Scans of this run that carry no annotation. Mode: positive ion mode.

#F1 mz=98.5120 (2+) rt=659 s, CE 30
53.0392 : 22
55.0549 : 141
57.0340 : 65
68.4821 : 106
70.0657 : 112
71.0495 : 33
79.0546 : 242
81.0702 : 1000
87.0043 : 29
96.8413 : 33
100.0758 : 32

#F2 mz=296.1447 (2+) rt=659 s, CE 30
57.0705 : 667
69.0704 : 230
71.0860 : 571
81.0702 : 312
83.0859 : 211
85.1014 : 421
95.0857 : 429
104.1069 : 235
109.1010 : 240
133.0644 : 372
136.0613 : 346
240.0985 : 312
256.0017 : 1000
275.6320 : 383
279.2300 : 190
296.1467 : 189
312.0285 : 480
330.0386 : 649

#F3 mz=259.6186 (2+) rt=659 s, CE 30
57.0703 : 223
67.0548 : 253
81.0702 : 503
83.0857 : 380
87.0264 : 222
95.0856 : 588
97.1011 : 198
106.0863 : 251
156.1741 : 920
188.9235 : 194
195.9453 : 187
213.9551 : 412
214.1610 : 465
218.9608 : 185
243.1402 : 1000
251.9706 : 238
419.1631 : 260
475.1921 : 249

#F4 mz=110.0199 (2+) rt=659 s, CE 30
77.9990 : 84
86.5057 : 20
87.0043 : 1000
87.5057 : 46
88.0044 : 168
96.0094 : 153
97.0096 : 151
98.5121 : 144
99.5123 : 36
113.9635 : 231
115.9639 : 49
131.9737 : 133
133.9739 : 22

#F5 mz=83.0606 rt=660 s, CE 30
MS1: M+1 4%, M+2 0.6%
53.0028 : 132
54.9649 : 60
56.0501 : 1000
69.0972 : 263
83.0608 : 148

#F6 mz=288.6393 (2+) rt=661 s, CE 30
69.0704 : 192
81.0702 : 148
83.0858 : 172
86.0967 : 253
95.0856 : 173
104.1070 : 199
165.5229 : 159
181.0252 : 125
184.0726 : 331
240.0984 : 936
252.9546 : 171
256.0018 : 571
288.6396 : 1000
312.0276 : 327
330.0386 : 209
335.1650 : 117
337.1804 : 303
355.1910 : 306

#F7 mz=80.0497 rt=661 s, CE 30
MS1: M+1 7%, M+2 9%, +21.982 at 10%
53.0028 : 523
53.0392 : 162
53.9981 : 96
54.0062 : 31
54.0344 : 148
65.0391 : 31
66.0469 : 14
80.0498 : 1000

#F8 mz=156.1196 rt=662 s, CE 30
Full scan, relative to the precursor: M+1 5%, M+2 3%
72.9376 : 61
73.9380 : 31
74.9379 : 113
77.0421 : 90
87.0627 : 49
90.9479 : 27
92.9483 : 37
93.0369 : 46
105.0730 : 1000
113.9635 : 89
114.9655 : 78
115.9639 : 466
128.0886 : 84
131.9737 : 51
132.9758 : 57
133.1039 : 336
133.9741 : 187
156.1198 : 44

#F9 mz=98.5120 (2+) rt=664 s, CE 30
53.0392 : 47
55.0549 : 140
57.0340 : 33
70.0655 : 109
71.0495 : 41
79.0545 : 260
81.0702 : 1000
87.0043 : 41
100.0758 : 70
113.9635 : 34

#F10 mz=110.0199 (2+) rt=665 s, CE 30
77.9991 : 99
86.5058 : 35
87.0043 : 1000
87.5056 : 48
88.0044 : 225
89.5068 : 25
96.0094 : 182
97.0096 : 224
98.5121 : 173
99.5123 : 56
106.0148 : 30
113.9635 : 244
115.9638 : 66
116.9716 : 22
131.9738 : 143
133.9740 : 35

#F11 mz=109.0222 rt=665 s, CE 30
72.9376 : 20
77.9991 : 98
86.0067 : 80
87.0043 : 1000
96.0095 : 167

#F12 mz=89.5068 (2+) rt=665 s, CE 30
61.0290 : 367
68.5496 : 103
70.0654 : 33
72.0448 : 417
72.0812 : 1000
72.9376 : 142
75.4963 : 36
87.0043 : 668
87.5056 : 41
91.0545 : 44
96.0093 : 168
96.8394 : 29
98.5120 : 135
108.9579 : 84
113.9636 : 643
115.9636 : 31
131.9737 : 368
154.9895 : 92

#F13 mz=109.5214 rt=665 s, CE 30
77.9990 : 81
86.0066 : 49
87.0043 : 1000
88.0044 : 41
96.0095 : 176
97.0096 : 44

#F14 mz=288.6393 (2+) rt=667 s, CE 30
67.0547 : 137
69.0703 : 194
81.0702 : 201
83.0494 : 186
83.0858 : 167
86.0968 : 209
95.0858 : 161
104.1069 : 219
123.1166 : 420
135.1163 : 124
184.0726 : 305
240.0984 : 1000
256.0017 : 384
271.2406 : 150
288.6396 : 758
312.0279 : 254
337.1813 : 195
355.1916 : 241

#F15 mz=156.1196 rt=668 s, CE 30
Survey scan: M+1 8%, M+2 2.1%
59.0316 : 21
74.9379 : 69
77.0421 : 86
87.0626 : 41
92.9483 : 29
93.0368 : 39
105.0730 : 1000
115.0935 : 21
115.9639 : 353
123.0833 : 28
128.0887 : 81
133.1039 : 333
133.9742 : 139
156.1198 : 38

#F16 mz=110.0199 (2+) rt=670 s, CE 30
68.4818 : 46
77.9991 : 83
78.9994 : 60
86.5061 : 88
87.0043 : 969
87.5062 : 61
88.0044 : 1000
96.0094 : 191
97.0096 : 861
98.5121 : 178
99.5123 : 254
106.0147 : 92
108.5175 : 61
113.9635 : 244
115.9639 : 258
116.9718 : 74
131.9737 : 165
133.9743 : 113

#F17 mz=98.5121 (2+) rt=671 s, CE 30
53.0392 : 62
55.0184 : 35
55.0549 : 136
57.0341 : 61
57.9353 : 31
67.7524 : 97
70.0655 : 117
71.0495 : 45
79.0546 : 247
81.0702 : 1000
96.8446 : 28
100.0755 : 66

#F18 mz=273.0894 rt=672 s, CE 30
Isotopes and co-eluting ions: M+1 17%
273.0282 : 7
273.0406 : 5
273.0897 : 1000
273.1390 : 6
273.1513 : 7

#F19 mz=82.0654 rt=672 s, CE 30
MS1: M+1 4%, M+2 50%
53.0029 : 975
53.0049 : 140
55.0548 : 1000
82.0653 : 659

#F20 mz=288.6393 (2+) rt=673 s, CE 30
69.0704 : 209
81.0703 : 167
83.0859 : 178
86.0967 : 261
95.0856 : 184
104.1071 : 247
156.5178 : 157
165.5229 : 149
184.0724 : 261
240.0984 : 900
252.9546 : 154
256.0017 : 604
279.6342 : 145
288.6395 : 1000
312.0278 : 360
330.0385 : 211
337.1809 : 285
355.1911 : 310

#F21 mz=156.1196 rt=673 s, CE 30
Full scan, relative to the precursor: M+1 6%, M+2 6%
59.0317 : 27
72.9376 : 51
74.9380 : 88
77.0421 : 100
87.0626 : 44
92.9482 : 37
93.0369 : 44
105.0730 : 1000
113.9635 : 61
114.9651 : 56
115.9639 : 365
123.0833 : 27
128.0886 : 78
131.9737 : 35
132.9763 : 43
133.1039 : 357
133.9741 : 157
156.1200 : 33

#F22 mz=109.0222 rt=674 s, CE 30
67.0547 : 21
77.9991 : 81
86.0066 : 79
87.0043 : 1000
96.0094 : 170

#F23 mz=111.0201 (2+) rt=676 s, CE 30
78.9991 : 46
87.0043 : 71
87.5059 : 94
88.0045 : 1000
89.0022 : 256
97.0097 : 879
98.0073 : 242
99.5123 : 228
100.5099 : 50
106.0148 : 86
108.5174 : 84
113.9638 : 30
115.9639 : 244
116.9719 : 76
117.9592 : 53
133.9742 : 141
135.9697 : 31
138.9799 : 29

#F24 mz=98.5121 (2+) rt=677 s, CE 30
53.0391 : 42
55.0549 : 113
57.0341 : 47
68.4823 : 70
70.0656 : 100
71.0496 : 53
79.0547 : 278
81.0702 : 1000
96.8438 : 22
100.0757 : 61

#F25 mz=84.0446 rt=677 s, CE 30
52.0187 : 9
53.0027 : 42
56.0501 : 218
84.0447 : 1000

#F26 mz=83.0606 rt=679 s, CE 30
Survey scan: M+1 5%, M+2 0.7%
53.0028 : 242
55.0550 : 216
56.0502 : 1000
69.1021 : 122
75.9398 : 49
83.0606 : 232

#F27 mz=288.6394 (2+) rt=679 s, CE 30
69.0704 : 204
81.0702 : 182
83.0859 : 149
86.0967 : 215
95.0857 : 229
104.1069 : 238
121.1009 : 156
156.5175 : 136
165.5228 : 178
184.0725 : 330
240.0984 : 1000
256.0016 : 483
271.2408 : 198
288.6396 : 953
312.0279 : 384
330.0382 : 189
337.1812 : 250
355.1915 : 330

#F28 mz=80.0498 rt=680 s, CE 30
53.0028 : 528
53.0392 : 161
53.9980 : 91
54.0061 : 16
54.0345 : 179
65.0391 : 15
66.0470 : 15
80.0498 : 1000

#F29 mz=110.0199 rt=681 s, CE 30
77.9990 : 71
87.0043 : 1000
88.0045 : 446
96.0095 : 185
97.0097 : 450
106.0148 : 48

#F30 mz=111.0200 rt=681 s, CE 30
69.0704 : 32
78.9990 : 36
87.0043 : 47
88.0045 : 1000
89.0022 : 259
97.0097 : 887
98.0073 : 288
106.0148 : 98
107.0125 : 31
111.0203 : 22

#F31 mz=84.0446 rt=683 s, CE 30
53.0029 : 66
56.0501 : 286
57.0534 : 11
67.0548 : 10
84.0447 : 1000

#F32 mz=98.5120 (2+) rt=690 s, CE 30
53.0391 : 60
55.0548 : 130
57.0341 : 55
70.0656 : 121
71.0496 : 59
79.0546 : 270
81.0702 : 1000
100.0758 : 73
116.9945 : 43

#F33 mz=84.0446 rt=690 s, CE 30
53.0027 : 39
56.0501 : 262
57.0532 : 10
67.0546 : 13
84.0447 : 1000

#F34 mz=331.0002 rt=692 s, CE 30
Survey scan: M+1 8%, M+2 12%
98.9843 : 1000
100.9885 : 28
116.9946 : 31
174.9914 : 80
176.9884 : 152
252.9960 : 29

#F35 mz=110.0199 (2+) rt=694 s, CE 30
66.4914 : 20
77.9991 : 91
86.5059 : 25
87.0043 : 1000
87.5061 : 50
88.0045 : 262
89.5068 : 27
96.0095 : 193
96.8439 : 25
97.0097 : 262
98.5122 : 170
99.5123 : 57
113.9636 : 248
115.9639 : 71
116.9719 : 23
131.9738 : 147
133.9742 : 34

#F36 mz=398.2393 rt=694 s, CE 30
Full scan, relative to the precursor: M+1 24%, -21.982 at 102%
398.1295 : 6
398.2396 : 1000
398.3485 : 6

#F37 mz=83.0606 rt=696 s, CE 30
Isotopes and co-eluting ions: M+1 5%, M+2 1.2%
53.0029 : 133
56.0501 : 1000
58.0166 : 50
83.0606 : 90

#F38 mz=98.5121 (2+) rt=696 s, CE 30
53.0391 : 34
55.0549 : 123
57.0342 : 51
67.8992 : 80
70.0656 : 111
71.0495 : 53
72.0445 : 21
79.0546 : 268
81.0702 : 1000
83.0130 : 37
96.8407 : 31
100.0760 : 56
116.9945 : 36

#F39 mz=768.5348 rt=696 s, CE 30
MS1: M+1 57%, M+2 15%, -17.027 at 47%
81.0702 : 20
86.0967 : 59
95.0856 : 24
124.9995 : 23
184.0726 : 705
185.0761 : 26
341.3033 : 45
376.2577 : 1000
377.2607 : 125
393.2840 : 28
394.2669 : 31
627.5310 : 110
628.5350 : 31

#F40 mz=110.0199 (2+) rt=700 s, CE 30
67.8796 : 28
72.9375 : 23
77.9991 : 92
86.5057 : 27
87.0043 : 1000
87.5059 : 50
88.0044 : 205
89.5069 : 25
96.0095 : 174
97.0096 : 190
98.5121 : 156
99.5123 : 48
106.0150 : 27
113.9635 : 233
115.9638 : 55
131.9738 : 150
133.9743 : 25
154.9899 : 24

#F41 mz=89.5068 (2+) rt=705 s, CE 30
55.0548 : 39
61.0290 : 328
67.9106 : 102
67.9148 : 111
70.0656 : 28
72.0448 : 391
72.0812 : 1000
72.9374 : 43
77.9993 : 22
87.0042 : 372
91.0542 : 43
96.0092 : 86
96.8382 : 39
98.5119 : 109
108.9578 : 34
113.9636 : 311
131.9737 : 210
154.9897 : 31

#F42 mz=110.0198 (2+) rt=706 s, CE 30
77.9990 : 77
87.0043 : 1000
87.5061 : 52
88.0045 : 199
89.5070 : 20
96.0094 : 155
97.0096 : 187
98.5121 : 198
99.5122 : 59
113.9635 : 239
115.9641 : 40
131.9738 : 146
133.9744 : 27

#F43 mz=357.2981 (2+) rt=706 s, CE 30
57.0705 : 158
69.0703 : 170
71.0860 : 121
81.0702 : 206
83.0858 : 173
95.0857 : 251
97.1013 : 174
107.0855 : 97
109.1012 : 164
121.1010 : 288
123.1165 : 101
135.1164 : 251
149.1319 : 158
184.0726 : 1000
247.2409 : 407
264.2672 : 536
265.2499 : 415
339.2877 : 300

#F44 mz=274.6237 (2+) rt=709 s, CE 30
69.0704 : 251
81.0702 : 186
83.0858 : 184
86.0967 : 251
95.0857 : 164
104.1070 : 207
121.1009 : 153
156.5177 : 177
165.5231 : 167
184.0726 : 292
240.0983 : 964
252.9546 : 191
256.0018 : 652
274.6239 : 1000
309.1495 : 282
312.0278 : 396
327.1602 : 388
330.0382 : 207

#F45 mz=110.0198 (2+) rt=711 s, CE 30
77.9990 : 82
86.5058 : 22
87.0043 : 1000
87.5059 : 59
88.0044 : 157
96.0094 : 163
97.0095 : 154
98.5121 : 180
99.5123 : 49
113.9635 : 232
115.9638 : 46
131.9738 : 133
133.9743 : 25
154.9892 : 21

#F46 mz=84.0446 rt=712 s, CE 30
53.0028 : 54
56.0501 : 262
57.0706 : 13
67.0549 : 13
84.0446 : 1000

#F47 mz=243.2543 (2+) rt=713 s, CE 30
57.0705 : 732
58.0738 : 32
62.0606 : 202
71.0860 : 446
85.1015 : 185
88.0759 : 244
212.2364 : 48
228.2312 : 36
230.2469 : 309
231.2503 : 41
234.2490 : 52
243.2546 : 182
256.2622 : 1000
257.2654 : 142
284.2932 : 34
299.3043 : 136
317.3147 : 678
318.3180 : 114

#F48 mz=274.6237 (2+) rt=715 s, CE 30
69.0703 : 298
81.0702 : 291
83.0858 : 269
86.0966 : 360
95.0856 : 201
104.1070 : 330
156.5179 : 213
165.5229 : 279
184.0724 : 312
240.0982 : 873
252.9547 : 288
256.0018 : 696
265.6186 : 584
274.6239 : 1000
309.1498 : 243
312.0280 : 599
327.1599 : 380
330.0387 : 242

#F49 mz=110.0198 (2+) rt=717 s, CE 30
67.7325 : 23
77.9990 : 78
87.0043 : 1000
87.5058 : 42
88.0044 : 84
89.5069 : 22
96.0094 : 173
97.0096 : 91
98.5121 : 178
99.5122 : 28
113.9635 : 240
115.9639 : 25
131.9738 : 135

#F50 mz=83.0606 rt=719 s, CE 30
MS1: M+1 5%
55.0547 : 113
56.0502 : 1000
68.0538 : 724
68.0577 : 219
83.0607 : 976

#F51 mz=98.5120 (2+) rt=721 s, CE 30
53.0392 : 33
55.0549 : 143
57.0341 : 52
67.9172 : 49
67.9211 : 28
70.0656 : 115
71.0496 : 32
79.0546 : 229
81.0702 : 1000
96.8442 : 23
100.0759 : 62

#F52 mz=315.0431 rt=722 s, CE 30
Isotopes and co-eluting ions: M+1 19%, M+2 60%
58.0658 : 8
184.0727 : 8
203.0365 : 7
315.0434 : 1000

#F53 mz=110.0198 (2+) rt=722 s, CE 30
77.9990 : 86
87.0043 : 1000
87.5059 : 41
88.0044 : 154
96.0094 : 165
97.0097 : 150
98.5121 : 175
99.5122 : 40
113.9635 : 223
115.9639 : 28
131.9738 : 147
154.9895 : 27

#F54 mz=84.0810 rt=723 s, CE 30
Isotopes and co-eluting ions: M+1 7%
53.0028 : 115
56.0501 : 1000
84.0810 : 275

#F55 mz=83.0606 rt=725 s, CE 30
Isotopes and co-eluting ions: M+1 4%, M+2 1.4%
53.0027 : 109
55.0547 : 181
56.0502 : 484
68.0559 : 403
83.0607 : 1000

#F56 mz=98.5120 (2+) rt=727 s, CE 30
53.0391 : 23
55.0548 : 141
57.0340 : 51
70.0657 : 127
71.0493 : 46
79.0545 : 280
81.0702 : 1000
96.8407 : 119
100.0757 : 97

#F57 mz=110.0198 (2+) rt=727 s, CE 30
67.6036 : 27
77.9990 : 73
86.5058 : 28
87.0043 : 1000
87.5060 : 46
88.0045 : 239
89.5065 : 20
96.0095 : 151
97.0096 : 247
98.5121 : 167
99.5123 : 63
106.0146 : 22
108.5176 : 23
113.9635 : 212
115.9639 : 76
131.9738 : 135
133.9741 : 34

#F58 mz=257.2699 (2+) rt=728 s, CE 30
57.0705 : 1000
71.0860 : 625
85.1015 : 276
88.0759 : 359
161.1321 : 48
228.2312 : 46
230.2469 : 199
240.2675 : 71
248.2655 : 66
257.2686 : 582
284.2934 : 616
285.2964 : 101
299.3044 : 89
317.3147 : 510
318.3176 : 87
327.3351 : 74
345.3458 : 455
346.3494 : 87

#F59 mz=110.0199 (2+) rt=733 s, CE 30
77.9990 : 81
86.5058 : 60
87.0043 : 1000
87.5060 : 51
88.0045 : 346
89.5071 : 30
96.0094 : 151
96.8406 : 37
97.0096 : 296
98.5122 : 195
99.5123 : 92
106.0147 : 36
108.5173 : 37
113.9635 : 254
115.9638 : 101
116.9719 : 31
131.9738 : 168
133.9744 : 55

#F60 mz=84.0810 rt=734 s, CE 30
56.0501 : 1000
84.0810 : 837

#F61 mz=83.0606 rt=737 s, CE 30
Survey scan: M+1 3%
50.3888 : 19
55.0548 : 50
56.0501 : 205
69.1054 : 39
69.1092 : 47
76.6824 : 21
83.0607 : 1000

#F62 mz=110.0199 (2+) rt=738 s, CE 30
77.9991 : 83
86.5058 : 48
87.0043 : 1000
87.5061 : 41
88.0045 : 302
89.5069 : 34
96.0095 : 141
96.8409 : 40
97.0097 : 348
98.5121 : 232
99.5123 : 118
106.0147 : 34
108.5174 : 32
110.0201 : 29
113.9635 : 230
115.9638 : 79
131.9738 : 131
133.9741 : 47

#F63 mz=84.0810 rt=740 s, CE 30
53.0029 : 87
56.0501 : 1000
84.0810 : 832

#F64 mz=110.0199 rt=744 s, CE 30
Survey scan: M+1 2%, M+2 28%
77.9991 : 61
87.0043 : 1000
88.0045 : 277
96.0094 : 176
97.0096 : 293
99.0133 : 21
106.0147 : 28
110.0197 : 30

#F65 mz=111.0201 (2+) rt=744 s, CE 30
78.9993 : 41
87.0043 : 73
87.5059 : 65
88.0045 : 945
89.0022 : 218
90.5071 : 38
97.0096 : 1000
98.0073 : 235
99.5123 : 379
100.5099 : 92
106.0148 : 100
108.5175 : 122
111.0200 : 71
115.9639 : 257
116.9718 : 79
117.9592 : 72
133.9742 : 113
138.9796 : 43

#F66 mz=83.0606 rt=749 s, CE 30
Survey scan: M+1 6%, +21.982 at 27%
53.0028 : 19
56.0501 : 156
63.3456 : 15
68.1986 : 121
83.0607 : 1000

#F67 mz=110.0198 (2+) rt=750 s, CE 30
72.9375 : 22
77.9991 : 93
87.0043 : 1000
87.5058 : 50
88.0044 : 73
89.5068 : 42
96.0095 : 185
97.0097 : 74
98.5121 : 267
99.5123 : 35
110.0201 : 43
113.9636 : 237
115.9640 : 24
131.9738 : 139
154.9897 : 31

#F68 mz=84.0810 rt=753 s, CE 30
56.0501 : 819
58.9351 : 111
68.9286 : 97
84.0810 : 1000

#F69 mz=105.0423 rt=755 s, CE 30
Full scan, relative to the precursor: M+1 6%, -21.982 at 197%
60.0447 : 662
69.0465 : 493
79.0544 : 829
95.0482 : 533
103.0541 : 953
105.0447 : 1000

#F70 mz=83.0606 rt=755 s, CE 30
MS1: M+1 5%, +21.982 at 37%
53.0028 : 21
56.0502 : 172
64.5374 : 13
71.6770 : 13
83.0607 : 1000

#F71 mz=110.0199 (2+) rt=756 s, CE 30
77.9992 : 65
87.0043 : 1000
87.5060 : 58
88.0044 : 85
89.5069 : 33
96.0095 : 158
97.0097 : 62
98.5121 : 252
99.0138 : 22
99.5122 : 26
110.0199 : 30
113.9636 : 241
115.9641 : 20
131.9738 : 140
154.9897 : 21

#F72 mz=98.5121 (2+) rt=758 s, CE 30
55.0548 : 202
57.0453 : 190
58.0294 : 68
63.7816 : 43
68.5632 : 38
69.0339 : 43
69.1512 : 185
70.0656 : 400
71.0497 : 44
71.0607 : 86
72.0447 : 56
79.0546 : 220
81.0703 : 1000
96.8432 : 60
100.0758 : 717
142.3931 : 42
187.1172 : 41

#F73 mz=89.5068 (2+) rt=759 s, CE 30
55.0548 : 126
57.0576 : 21
61.0289 : 26
70.0656 : 71
71.0688 : 35
72.0448 : 379
72.0812 : 1000
73.0650 : 36
87.0043 : 29
96.0093 : 22
98.5120 : 22
113.9634 : 112
131.9739 : 37

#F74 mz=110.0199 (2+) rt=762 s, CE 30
77.9991 : 79
87.0043 : 1000
87.5061 : 53
88.0043 : 30
89.5068 : 26
96.0095 : 142
96.8433 : 24
97.0096 : 24
98.5121 : 233
99.0136 : 20
110.0200 : 35
113.9635 : 235
131.9738 : 132
154.9892 : 22

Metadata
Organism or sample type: Homo sapiens
Strain: RKO
Method: positive mode, HSS T3 reversed phase
Material: colorectal cancer cells
Treatment: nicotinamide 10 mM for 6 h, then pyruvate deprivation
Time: 72 h pyruvate deprivation
This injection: genotype: wild-type
Title: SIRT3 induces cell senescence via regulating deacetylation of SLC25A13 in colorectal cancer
